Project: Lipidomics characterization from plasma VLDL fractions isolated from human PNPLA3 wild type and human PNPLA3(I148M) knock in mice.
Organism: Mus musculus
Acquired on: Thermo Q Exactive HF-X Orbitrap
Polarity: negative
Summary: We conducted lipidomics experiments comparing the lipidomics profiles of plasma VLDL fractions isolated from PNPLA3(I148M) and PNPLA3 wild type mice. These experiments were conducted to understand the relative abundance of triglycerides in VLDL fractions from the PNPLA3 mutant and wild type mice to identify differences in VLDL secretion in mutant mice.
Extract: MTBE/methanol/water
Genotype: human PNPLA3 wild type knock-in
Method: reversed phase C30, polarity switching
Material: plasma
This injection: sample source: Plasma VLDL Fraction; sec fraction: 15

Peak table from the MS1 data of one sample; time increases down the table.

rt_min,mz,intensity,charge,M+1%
25.34,288.1318,8.4e4,-,-
25.36,439.8891,1.8e5,-,-
25.36,387.1642,1.8e5,-,-
25.36,514.8937,1.7e5,-,-
25.36,332.9225,1.6e5,-,-
25.36,276.1315,1.5e5,-,-
25.36,249.0233,1.4e5,-,-
25.36,475.8090,1.4e5,-,-
25.36,317.9658,1.4e5,-,-
25.36,441.2221,1.3e5,-,-
25.36,287.1478,1.2e5,-,-
25.36,200.9191,1.2e5,-,-
25.36,266.9104,1.2e5,-,-
25.36,413.1413,1.1e5,-,-
25.36,275.1368,1.1e5,-,-
25.36,435.8943,1.1e5,-,-
25.36,484.1780,1.1e5,-,-
25.36,416.1906,1.0e5,-,-
25.36,363.0042,9.9e4,-,-
25.36,536.8851,9.9e4,-,-
25.36,369.1895,9.6e4,-,-
25.36,507.8767,9.3e4,-,-
25.36,430.9916,8.8e4,-,-
25.36,437.1909,7.6e4,-,-
25.36,245.1256,7.4e4,-,-
25.36,428.1901,7.1e4,-,-
25.36,216.1123,6.5e4,-,-
25.36,384.1145,5.6e4,-,-
25.36,372.1641,5.3e4,-,-
25.37,371.1690,2.2e5,-,-
25.37,272.1370,2.0e5,-,-
25.37,327.1429,2.0e5,-,-
25.37,264.9346,2.0e5,-,-
25.37,347.1689,2.0e5,-,-
25.37,385.1848,1.7e5,-,-
25.37,401.1413,1.5e5,-,-
25.37,301.1633,1.5e5,-,-
25.37,325.1634,1.4e5,-,-
25.37,328.9042,1.4e5,-,-
25.37,468.8974,1.4e5,-,-
25.37,386.1799,1.4e5,-,-
25.37,400.9099,1.3e5,-,-
25.37,373.1478,1.3e5,-,-
25.37,441.1358,1.3e5,-,-
25.37,373.1848,1.3e5,-,-
25.37,304.1267,1.2e5,-,-
25.37,339.1790,1.2e5,-,-
25.37,318.1421,1.2e5,-,-
25.37,401.1794,1.1e5,-,-
25.37,355.1741,1.1e5,-,-
25.37,473.2123,1.0e5,-,-
25.37,439.2065,9.9e4,-,-
25.37,370.1849,9.7e4,-,-
25.37,425.1413,9.6e4,-,-
25.37,261.9142,9.6e4,-,-
25.37,400.1958,9.4e4,-,-
25.37,425.1917,9.3e4,-,-
25.37,582.8811,8.8e4,-,-
25.37,566.9038,8.5e4,-,-
25.37,300.1317,7.3e4,-,-
25.37,213.0491,7.1e4,-,-
25.37,415.2069,6.0e4,-,-
25.39,341.1584,1.8e5,-,-
25.39,427.2063,1.7e5,-,-
25.39,429.1724,1.5e5,-,-
25.39,369.1534,1.5e5,-,-
25.39,439.1563,1.5e5,-,-
25.39,457.2172,1.5e5,-,-
25.39,441.1721,1.5e5,-,-
25.39,498.9164,1.4e5,-,-
25.39,443.2018,1.3e5,-,-
25.39,295.0163,1.3e5,-,-
25.39,379.1506,1.3e5,-,-
25.39,227.9004,1.1e5,-,-
25.39,396.8918,9.8e4,-,-
25.39,301.1525,9.7e4,-,-
25.39,453.1716,9.7e4,-,-
25.39,382.1852,9.4e4,-,-
25.39,356.1691,8.6e4,-,-
25.39,398.1795,8.2e4,-,-
25.39,493.8205,8.0e4,-,-
25.39,315.1790,7.6e4,-,-
25.39,650.8686,6.8e4,-,-
25.40,248.9450,2.0e5,-,-
25.40,249.0063,1.7e5,-,-
25.40,411.1617,1.5e5,-,-
25.40,276.9735,1.4e5,-,-
25.40,260.9164,1.4e5,-,-
25.40,487.2275,1.3e5,-,-
25.40,259.1051,1.2e5,-,-
25.40,383.1689,1.2e5,-,-
25.40,361.1848,1.1e5,-,-
25.40,455.2015,9.2e4,-,-
25.40,349.8752,8.1e4,-,-
25.42,288.9368,1.9e5,-,-
25.42,272.9595,1.7e5,-,-
25.42,273.0847,1.5e5,-,-
25.42,356.9243,8.4e4,-,-
25.43,248.9973,1.5e5,-,-
25.43,224.9780,1.2e5,-,-
25.43,301.8891,9.9e4,-,-
25.43,245.0892,9.4e4,-,-
25.43,285.9091,7.2e4,-,-
25.43,203.0599,6.0e4,-,-
25.45,236.9299,1.9e5,-,-
25.46,259.9363,1.6e5,-,-
25.46,303.8870,1.0e5,-,-
25.49,249.0018,1.4e5,-,-
25.49,248.9494,1.3e5,-,-
25.52,288.1402,9.8e4,-,-
25.54,390.8712,2.1e5,-,-
25.54,250.9812,1.8e5,-,-
25.54,209.9266,1.1e5,-,-
25.54,218.8777,1.0e5,-,-
25.54,224.8800,1.0e5,-,-
25.54,284.9431,5.8e4,-,-
25.55,248.9371,6.3e4,-,-
25.57,400.1078,5.8e4,-,-
25.57,235.9192,5.3e4,-,-
25.67,361.8901,2.1e5,-,-
25.67,220.8775,1.8e5,-,-
25.67,219.8784,1.7e5,-,-
25.67,295.8818,1.7e5,-,-
25.67,216.8794,1.6e5,-,-
25.67,205.8394,1.6e5,-,-
25.67,221.8788,1.3e5,-,-
25.67,203.0600,1.2e5,-,-
25.67,273.0343,1.2e5,-,-
25.67,275.8798,9.9e4,-,-
25.67,219.8625,9.6e4,-,-
25.67,322.8871,8.2e4,-,-
25.67,371.9014,8.0e4,-,-
25.69,233.1256,1.3e5,-,-
25.69,508.8768,7.4e4,-,-
25.70,372.9018,1.5e5,-,-
25.70,434.8723,8.1e4,-,-
25.70,226.9178,6.2e4,-,-
25.72,570.8476,6.2e4,-,-
25.72,301.1139,5.9e4,-,-
25.75,502.8603,7.6e4,-,-
25.76,440.8896,9.3e4,-,-
25.78,204.9566,9.7e4,-,-
25.79,224.9799,7.7e4,-,-
25.82,249.0021,8.9e4,-,-
25.84,390.8713,1.6e5,-,-
25.84,205.8394,5.9e4,-,-
25.87,272.8991,6.3e4,-,-
26.00,544.8483,5.2e4,-,-
26.08,319.8899,5.6e4,-,-
26.15,249.0494,1.9e5,-,-
26.23,225.8973,1.3e5,-,-
26.23,352.8544,9.8e4,-,-
26.24,224.9761,7.0e4,-,-
26.44,248.8500,1.7e5,-,-
26.44,259.9361,1.5e5,-,-
26.44,250.9815,1.5e5,-,-
26.44,209.9265,1.5e5,-,-
26.44,260.9164,1.4e5,-,-
26.44,365.8842,1.3e5,-,-
26.44,256.8812,1.2e5,-,-
26.44,250.8475,9.0e4,-,-
26.44,322.8867,8.8e4,-,-
26.44,226.9658,8.7e4,-,-
26.44,247.9834,8.5e4,-,-
26.44,258.8783,6.8e4,-,-
26.44,363.8764,5.4e4,-,-
26.44,260.8767,5.1e4,-,-
26.44,258.9163,5.0e4,-,-
26.46,200.9192,1.9e5,-,-
26.47,224.9801,5.4e4,-,-
26.50,249.0421,1.5e5,-,-
26.52,248.9049,1.7e5,-,-
26.52,249.0021,8.0e4,-,-
26.62,215.8683,2.1e5,-,-
26.62,352.8540,2.0e5,-,-
26.62,232.9316,1.4e5,-,-
26.62,390.8717,1.4e5,-,-
26.62,229.9372,6.8e4,-,-
26.65,249.0486,1.8e5,-,-
26.73,248.8986,1.9e5,-,-
26.81,303.9141,2.0e5,-,-
26.81,248.9048,1.9e5,-,-
26.81,246.8527,1.5e5,-,-
26.81,227.0284,1.2e5,-,-
26.81,250.9813,9.3e4,-,-
26.81,209.9265,8.4e4,-,-
26.81,260.9165,7.6e4,-,-
26.81,247.9832,6.8e4,-,-
26.81,224.9799,6.3e4,-,-
26.81,273.0342,5.7e4,-,-
26.82,299.9193,2.0e5,-,-
26.82,202.9180,1.5e5,-,-
26.82,311.1694,1.4e5,-,-
26.82,250.8476,1.3e5,-,-
26.82,224.9757,1.2e5,-,-
26.82,324.8690,1.1e5,-,-
26.82,325.1847,1.0e5,-,-
26.82,274.9607,9.7e4,-,-
26.82,392.8199,9.5e4,-,-
26.82,212.8955,7.3e4,-,-
